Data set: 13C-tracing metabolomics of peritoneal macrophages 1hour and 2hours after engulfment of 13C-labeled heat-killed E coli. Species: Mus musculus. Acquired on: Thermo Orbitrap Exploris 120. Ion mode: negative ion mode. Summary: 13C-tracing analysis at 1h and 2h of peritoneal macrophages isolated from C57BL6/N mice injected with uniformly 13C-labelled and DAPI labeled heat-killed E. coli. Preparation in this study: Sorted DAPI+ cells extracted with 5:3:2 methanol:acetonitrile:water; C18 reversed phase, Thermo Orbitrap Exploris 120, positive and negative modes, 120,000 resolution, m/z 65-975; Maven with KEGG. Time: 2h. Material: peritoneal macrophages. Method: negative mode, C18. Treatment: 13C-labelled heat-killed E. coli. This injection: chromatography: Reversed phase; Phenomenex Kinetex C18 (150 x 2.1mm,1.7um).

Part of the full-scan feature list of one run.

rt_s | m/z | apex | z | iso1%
104 | 178.067 | 1.2e5 | - | -
104 | 231.124 | 8.5e4 | - | -
104 | 206.033 | 6.3e4 | - | -
104 | 200.020 | 6.2e4 | - | -
105 | 353.049 | 1.1e5 | - | -
105 | 183.005 | 1.1e5 | - | -
105 | 209.095 | 7.2e4 | - | -
105 | 126.965 | 5.3e5 | - | -
105 | 145.043 | 5.0e5 | 1 | 11
105 | 361.150 | 3.9e5 | 1 | 16
105 | 243.124 | 2.2e5 | 1 | 16
105 | 159.103 | 1.6e5 | - | -
105 | 185.075 | 1.5e5 | - | -
105 | 157.087 | 1.5e5 | - | -
105 | 213.015 | 1.2e5 | - | -
105 | 241.996 | 1.1e5 | - | -
105 | 231.160 | 1.0e5 | - | -
105 | 213.041 | 7.8e4 | - | -
105 | 115.921 | 7.6e4 | - | -
105 | 172.994 | 7.6e4 | - | -
105 | 207.942 | 7.2e4 | - | -
105 | 177.903 | 6.6e4 | - | -
105 | 296.045 | 6.4e4 | - | -
105 | 174.970 | 6.0e4 | - | -
105 | 173.118 | 3.9e5 | 1 | 10
105 | 287.150 | 2.0e5 | 1 | 13
105 | 100.934 | 1.9e5 | - | -
105 | 403.197 | 1.1e5 | - | -
105 | 275.150 | 7.4e4 | - | -
105 | 945.130 | 5.7e4 | - | -
105 | 183.103 | 2.5e5 | 1 | 12
105 | 297.171 | 1.8e5 | - | -
105 | 295.122 | 1.3e5 | - | -
105 | 192.083 | 1.1e5 | - | -
105 | 461.167 | 9.6e4 | - | -
105 | 280.000 | 8.0e4 | - | -
105 | 217.108 | 6.1e4 | - | -
105 | 213.880 | 5.9e4 | - | -
106 | 214.145 | 4.6e5 | 1 | 12
106 | 213.113 | 1.0e5 | - | -
106 | 160.939 | 8.3e4 | - | -
106 | 201.077 | 7.7e4 | - | -
106 | 227.057 | 6.5e4 | - | -
106 | 165.056 | 6.1e4 | - | -
106 | 185.118 | 4.3e5 | - | -
106 | 211.098 | 9.4e4 | - | -
106 | 173.037 | 7.0e4 | - | -
106 | 227.129 | 2.5e5 | 1 | 13
106 | 290.028 | 1.6e5 | - | -
106 | 239.129 | 1.4e5 | - | -
106 | 257.139 | 1.3e5 | - | -
106 | 195.139 | 8.5e4 | - | -
106 | 144.923 | 8.3e4 | - | -
106 | 157.069 | 7.7e4 | - | -
106 | 197.020 | 7.4e4 | - | -
107 | 236.096 | 3.2e5 | - | -
107 | 234.064 | 2.4e5 | 2 | 30
107 | 85.029 | 1.6e5 | - | -
107 | 262.033 | 1.6e5 | - | -
107 | 227.041 | 1.1e5 | - | -
107 | 168.103 | 7.2e4 | - | -
107 | 241.574 | 2.8e5 | - | -
107 | 239.069 | 1.6e5 | - | -
107 | 242.070 | 1.2e5 | - | -
107 | 224.056 | 8.1e4 | - | -
107 | 240.064 | 6.2e4 | - | -
107 | 185.082 | 3.5e5 | - | -
107 | 417.213 | 2.5e5 | - | -
107 | 483.152 | 2.0e5 | 1 | 29
107 | 247.072 | 1.6e5 | - | -
107 | 343.140 | 1.3e5 | - | -
107 | 289.129 | 1.2e5 | - | -
107 | 269.140 | 9.2e4 | - | -
107 | 253.047 | 7.6e4 | - | -
107 | 568.051 | 6.9e4 | - | -
107 | 547.113 | 6.3e4 | - | -
107 | 289.070 | 6.0e4 | - | -
107 | 189.077 | 2.6e5 | - | -
107 | 87.009 | 2.6e5 | - | -
107 | 245.139 | 2.0e5 | - | -
107 | 175.080 | 1.4e5 | - | -
107 | 331.140 | 1.4e5 | - | -
107 | 255.124 | 9.9e4 | - | -
107 | 687.272 | 8.8e4 | - | -
107 | 181.087 | 6.9e4 | - | -
107 | 319.140 | 6.0e4 | - | -
107 | 483.163 | 5.8e4 | - | -
108 | 249.078 | 5.3e5 | 2 | 33
108 | 302.073 | 4.8e5 | - | -
108 | 519.149 | 3.8e5 | 1 | 32
108 | 281.143 | 3.1e5 | - | -
108 | 99.045 | 1.3e5 | - | -
108 | 329.161 | 9.6e4 | - | -
108 | 217.010 | 8.9e4 | - | -
108 | 254.080 | 6.4e4 | - | -
108 | 149.061 | 5.2e5 | - | -
108 | 322.000 | 2.6e5 | - | -
108 | 163.840 | 2.3e5 | - | -
108 | 416.980 | 1.4e5 | - | -
108 | 342.001 | 1.3e5 | - | -
108 | 312.973 | 1.0e5 | - | -
108 | 289.166 | 8.9e4 | - | -
108 | 363.166 | 8.5e4 | - | -
108 | 351.052 | 8.2e4 | - | -
108 | 427.219 | 7.8e4 | - | -
108 | 389.146 | 6.6e4 | - | -
108 | 307.053 | 6.2e4 | - | -
108 | 359.208 | 5.8e4 | - | -
108 | 267.073 | 4.6e5 | - | -
108 | 300.044 | 4.5e5 | 1 | 21
108 | 257.103 | 4.2e5 | 1 | 18
108 | 355.029 | 3.4e5 | 1 | 20
108 | 377.022 | 3.3e5 | 1 | 20
108 | 194.906 | 3.2e5 | - | -
108 | 357.977 | 2.9e5 | 1 | 17
108 | 301.166 | 2.2e5 | - | -
108 | 380.051 | 1.9e5 | - | -
108 | 165.837 | 1.8e5 | - | -
108 | 115.040 | 1.7e5 | - | -
108 | 241.108 | 1.6e5 | - | -
108 | 363.942 | 1.5e5 | - | -
108 | 268.983 | 1.3e5 | - | -
108 | 171.066 | 1.1e5 | - | -
108 | 406.130 | 1.1e5 | - | -
108 | 317.124 | 1.1e5 | - | -
108 | 303.145 | 1.0e5 | - | -
108 | 357.014 | 1.0e5 | - | -
108 | 511.183 | 8.4e4 | - | -
108 | 484.108 | 7.4e4 | - | -
108 | 381.048 | 7.1e4 | - | -
108 | 227.093 | 6.7e4 | - | -
108 | 244.023 | 6.5e4 | - | -
108 | 145.051 | 6.2e4 | - | -
108 | 302.990 | 6.2e4 | - | -
108 | 532.074 | 6.0e4 | - | -
108 | 76.969 | 6.0e4 | - | -
108 | 377.182 | 5.8e4 | - | -
108 | 279.048 | 2.2e5 | - | -
108 | 434.991 | 1.9e5 | - | -
108 | 363.061 | 1.8e5 | - | -
108 | 367.032 | 1.6e5 | - | -
108 | 337.009 | 9.0e4 | - | -
108 | 167.834 | 7.9e4 | - | -
108 | 359.171 | 7.6e4 | - | -
108 | 341.109 | 5.9e4 | - | -
108 | 333.192 | 5.9e4 | - | -
109 | 301.041 | 3.7e5 | - | -
109 | 261.026 | 3.6e5 | - | -
109 | 340.002 | 2.7e5 | - | -
109 | 354.031 | 1.2e5 | - | -
109 | 151.040 | 1.2e5 | - | -
109 | 333.156 | 1.1e5 | - | -
109 | 306.991 | 1.1e5 | - | -
109 | 259.192 | 1.0e5 | - | -
109 | 225.113 | 9.9e4 | - | -
109 | 116.972 | 9.5e4 | - | -
109 | 377.076 | 7.9e4 | - | -
109 | 521.119 | 7.2e4 | - | -
109 | 387.114 | 6.7e4 | - | -
109 | 114.934 | 3.9e5 | - | -
109 | 101.024 | 2.3e5 | - | -
109 | 118.927 | 2.1e5 | - | -
109 | 317.161 | 2.0e5 | - | -
109 | 482.254 | 1.8e5 | - | -
109 | 300.048 | 1.7e5 | - | -
109 | 259.155 | 1.3e5 | - | -
109 | 498.290 | 7.4e4 | - | -
109 | 343.176 | 7.1e4 | - | -
109 | 303.991 | 7.1e4 | - | -
109 | 317.197 | 6.6e4 | - | -
109 | 71.014 | 6.0e4 | - | -
109 | 223.046 | 5.9e4 | - | -
109 | 431.229 | 5.4e5 | 1 | 21
109 | 115.076 | 2.4e5 | - | -
109 | 281.088 | 1.9e5 | - | -
109 | 262.096 | 1.6e5 | - | -
109 | 341.002 | 1.3e5 | - | -
109 | 279.127 | 1.2e5 | - | -
109 | 355.018 | 9.5e4 | - | -
109 | 305.124 | 7.5e4 | - | -
109 | 152.968 | 6.5e4 | - | -
109 | 319.176 | 5.9e4 | - | -
110 | 318.980 | 3.1e5 | - | -
110 | 278.051 | 2.8e5 | 1 | 18
110 | 146.025 | 2.3e5 | - | -
110 | 305.161 | 1.5e5 | - | -
110 | 569.201 | 1.4e5 | - | -
110 | 596.220 | 1.1e5 | - | -
110 | 633.149 | 1.0e5 | - | -
110 | 197.082 | 7.3e4 | - | -
110 | 391.197 | 6.8e4 | - | -
110 | 223.101 | 6.5e4 | - | -
110 | 236.977 | 6.3e4 | - | -
110 | 408.990 | 5.8e4 | - | -
110 | 362.970 | 3.0e5 | - | -
110 | 121.030 | 2.6e5 | - | -
110 | 249.153 | 1.6e5 | - | -
110 | 102.957 | 1.6e5 | - | -
110 | 773.309 | 1.4e5 | - | -
110 | 321.081 | 1.3e5 | - | -
110 | 343.125 | 1.0e5 | - | -
110 | 269.103 | 8.4e4 | - | -
110 | 262.026 | 8.0e4 | - | -
110 | 325.148 | 7.0e4 | - | -
110 | 135.945 | 6.4e4 | - | -
110 | 76.970 | 6.2e4 | - | -
110 | 329.110 | 5.9e4 | - | -
110 | 135.045 | 2.1e5 | - | -
110 | 222.067 | 1.3e5 | - | -
110 | 143.071 | 1.2e5 | - | -
110 | 365.939 | 1.0e5 | - | -
110 | 271.119 | 1.0e5 | - | -
110 | 99.926 | 7.8e4 | - | -
110 | 412.998 | 7.8e4 | - | -
110 | 195.906 | 7.7e4 | - | -
110 | 321.156 | 6.3e4 | - | -
110 | 215.092 | 4.0e5 | 1 | 17
110 | 307.065 | 1.6e5 | - | -
110 | 268.072 | 6.5e4 | - | -
111 | 447.134 | 2.5e5 | - | -
111 | 297.065 | 1.7e5 | - | -
111 | 155.071 | 1.6e5 | - | -
111 | 304.990 | 8.4e4 | - | -
111 | 299.186 | 7.2e4 | - | -
111 | 118.927 | 2.9e5 | - | -
111 | 394.976 | 1.3e5 | - | -
111 | 253.108 | 9.9e4 | - | -
111 | 363.202 | 9.0e4 | - | -
111 | 379.197 | 6.4e4 | - | -
111 | 128.010 | 6.3e4 | - | -
111 | 377.086 | 6.0e4 | - | -
111 | 482.262 | 2.4e5 | 1 | 33
111 | 278.153 | 1.5e5 | - | -
111 | 342.101 | 1.5e5 | - | -
111 | 239.095 | 1.4e5 | - | -
111 | 119.947 | 1.2e5 | - | -
111 | 243.173 | 8.8e4 | - | -
111 | 299.114 | 7.4e4 | - | -
111 | 573.292 | 6.3e4 | - | -
111 | 412.966 | 5.6e5 | - | -
111 | 368.977 | 4.2e5 | - | -
111 | 310.164 | 2.3e5 | - | -
111 | 165.041 | 2.1e5 | - | -
111 | 300.135 | 1.4e5 | - | -
111 | 327.164 | 1.2e5 | - | -
111 | 271.155 | 1.1e5 | - | -
111 | 339.164 | 1.1e5 | - | -
111 | 264.158 | 1.0e5 | - | -
111 | 346.049 | 9.8e4 | - | -
111 | 435.202 | 8.9e4 | - | -
111 | 419.247 | 8.8e4 | - | -
111 | 421.187 | 8.5e4 | - | -
111 | 285.207 | 8.3e4 | - | -
111 | 482.756 | 7.7e4 | - | -
111 | 313.129 | 7.2e4 | - | -
111 | 311.150 | 6.8e4 | - | -
111 | 225.062 | 6.4e4 | - | -
111 | 223.028 | 6.4e4 | - | -
112 | 89.024 | 2.8e5 | - | -
112 | 201.113 | 1.6e5 | - | -
112 | 146.966 | 1.1e5 | - | -
112 | 167.837 | 1.1e5 | - | -
112 | 515.213 | 1.1e5 | - | -
112 | 213.056 | 7.0e4 | - | -
112 | 245.176 | 6.9e4 | - | -
112 | 287.114 | 5.9e4 | - | -
112 | 301.129 | 1.5e5 | - | -
112 | 361.150 | 1.3e5 | - | -
112 | 163.076 | 1.1e5 | - | -
112 | 655.237 | 9.1e4 | - | -
112 | 399.919 | 9.1e4 | - | -
112 | 285.134 | 8.4e4 | - | -
112 | 87.045 | 7.6e4 | - | -
112 | 277.144 | 7.5e4 | - | -
112 | 115.921 | 6.0e4 | - | -
112 | 362.040 | 6.0e4 | - | -
112 | 193.087 | 5.9e4 | - | -
112 | 349.073 | 1.5e5 | - | -
112 | 267.160 | 1.3e5 | - | -
112 | 94.981 | 1.1e5 | - | -
112 | 284.103 | 1.1e5 | - | -
112 | 273.171 | 1.0e5 | - | -
112 | 347.047 | 9.4e4 | - | -
112 | 487.255 | 8.0e4 | - | -
112 | 199.098 | 7.2e4 | - | -
112 | 162.100 | 7.0e4 | - | -
112 | 325.166 | 6.8e4 | - | -
112 | 403.234 | 6.3e4 | - | -
113 | 144.045 | 3.1e5 | - | -
113 | 241.145 | 2.8e5 | - | -
113 | 208.109 | 2.3e5 | - | -
113 | 347.171 | 1.7e5 | - | -
113 | 208.105 | 1.3e5 | - | -
113 | 320.190 | 1.3e5 | - | -
113 | 209.103 | 1.2e5 | - | -
113 | 361.062 | 8.5e4 | - | -
113 | 387.202 | 7.5e4 | - | -
113 | 200.137 | 6.5e4 | - | -
113 | 182.989 | 2.6e5 | - | -
113 | 92.928 | 1.6e5 | - | -
113 | 94.925 | 1.5e5 | - | -
113 | 263.129 | 1.5e5 | - | -
113 | 337.018 | 1.4e5 | - | -
113 | 587.308 | 1.2e5 | - | -
113 | 225.150 | 1.0e5 | - | -
113 | 244.138 | 1.0e5 | - | -
113 | 361.187 | 9.4e4 | - | -
113 | 373.187 | 8.6e4 | - | -
113 | 197.118 | 8.1e4 | - | -
113 | 73.029 | 6.0e4 | - | -
113 | 483.100 | 5.9e4 | - | -
113 | 209.155 | 2.2e5 | - | -
113 | 256.846 | 1.7e5 | - | -
113 | 462.963 | 1.3e5 | - | -
113 | 265.142 | 1.3e5 | - | -
113 | 201.906 | 1.1e5 | - | -
113 | 341.197 | 6.8e4 | - | -
113 | 223.118 | 5.2e5 | 1 | 12
113 | 253.093 | 4.8e5 | - | -
113 | 335.021 | 3.9e5 | - | -
113 | 118.927 | 2.9e5 | - | -
113 | 239.092 | 1.8e5 | - | -
113 | 295.137 | 1.2e5 | - | -
113 | 305.033 | 1.2e5 | - | -
113 | 239.129 | 1.2e5 | - | -
113 | 341.179 | 1.1e5 | - | -
113 | 300.992 | 6.9e4 | - | -
113 | 337.202 | 5.9e4 | - | -
114 | 297.120 | 5.1e5 | 1 | 12
114 | 313.115 | 3.8e5 | - | -
114 | 239.067 | 2.0e5 | - | -
114 | 238.098 | 2.0e5 | - | -
114 | 287.223 | 1.8e5 | - | -
114 | 174.887 | 1.8e5 | - | -
114 | 568.362 | 1.6e5 | - | -
114 | 283.137 | 1.4e5 | - | -
114 | 169.834 | 1.1e5 | - | -
114 | 392.977 | 1.0e5 | - | -
114 | 425.071 | 7.1e4 | - | -
114 | 211.098 | 6.3e4 | - | -
114 | 332.174 | 5.8e4 | - | -
114 | 78.919 | 4.6e5 | - | -
114 | 534.985 | 3.6e5 | - | -
114 | 506.989 | 2.2e5 | - | -
114 | 442.993 | 1.2e5 | - | -
114 | 238.913 | 7.0e4 | - | -
114 | 177.095 | 6.9e4 | - | -
114 | 289.129 | 6.3e4 | - | -
114 | 301.202 | 5.9e4 | - | -
114 | 249.150 | 7.2e4 | - | -
114 | 366.222 | 3.5e5 | - | -
114 | 138.020 | 3.3e5 | - | -
114 | 329.197 | 1.6e5 | - | -
114 | 211.134 | 1.4e5 | - | -
114 | 375.277 | 1.1e5 | - | -
114 | 449.130 | 8.8e4 | - | -
114 | 112.015 | 6.6e4 | - | -
115 | 129.092 | 5.0e5 | - | -
115 | 282.208 | 4.9e5 | 1 | 16
115 | 601.323 | 2.6e5 | 1 | 41
115 | 273.075 | 2.4e5 | - | -
115 | 256.192 | 1.4e5 | - | -
115 | 343.071 | 7.8e4 | - | -
115 | 403.197 | 7.6e4 | - | -
115 | 309.153 | 2.3e5 | - | -
115 | 195.811 | 1.9e5 | - | -
115 | 355.112 | 1.5e5 | - | -
115 | 177.092 | 1.4e5 | - | -
115 | 255.822 | 9.2e4 | - | -
115 | 355.195 | 7.9e4 | - | -
115 | 257.819 | 7.6e4 | - | -
115 | 97.328 | 6.7e4 | - | -
115 | 411.234 | 6.5e4 | - | -
115 | 401.218 | 6.4e4 | - | -
115 | 329.233 | 4.1e5 | 1 | 24
115 | 277.144 | 3.5e5 | - | -
115 | 169.087 | 2.4e5 | - | -
115 | 150.002 | 2.3e5 | - | -
115 | 397.078 | 1.7e5 | - | -
115 | 309.171 | 1.5e5 | - | -
115 | 365.141 | 1.5e5 | - | -
115 | 238.102 | 1.5e5 | - | -
115 | 331.176 | 1.4e5 | - | -
115 | 325.203 | 1.2e5 | - | -
115 | 289.070 | 1.2e5 | - | -
115 | 365.073 | 1.2e5 | - | -
115 | 285.101 | 9.8e4 | - | -
115 | 196.134 | 8.9e4 | - | -
115 | 211.036 | 8.8e4 | - | -
115 | 345.155 | 8.4e4 | - | -
115 | 266.147 | 8.0e4 | - | -
115 | 162.931 | 7.5e4 | - | -
115 | 146.035 | 7.3e4 | - | -
115 | 377.086 | 6.3e4 | - | -
115 | 128.010 | 6.2e4 | - | -
115 | 366.221 | 4.9e5 | - | -
115 | 194.987 | 3.2e5 | - | -
115 | 197.808 | 2.0e5 | - | -
115 | 199.805 | 1.2e5 | - | -
115 | 93.001 | 1.2e5 | - | -
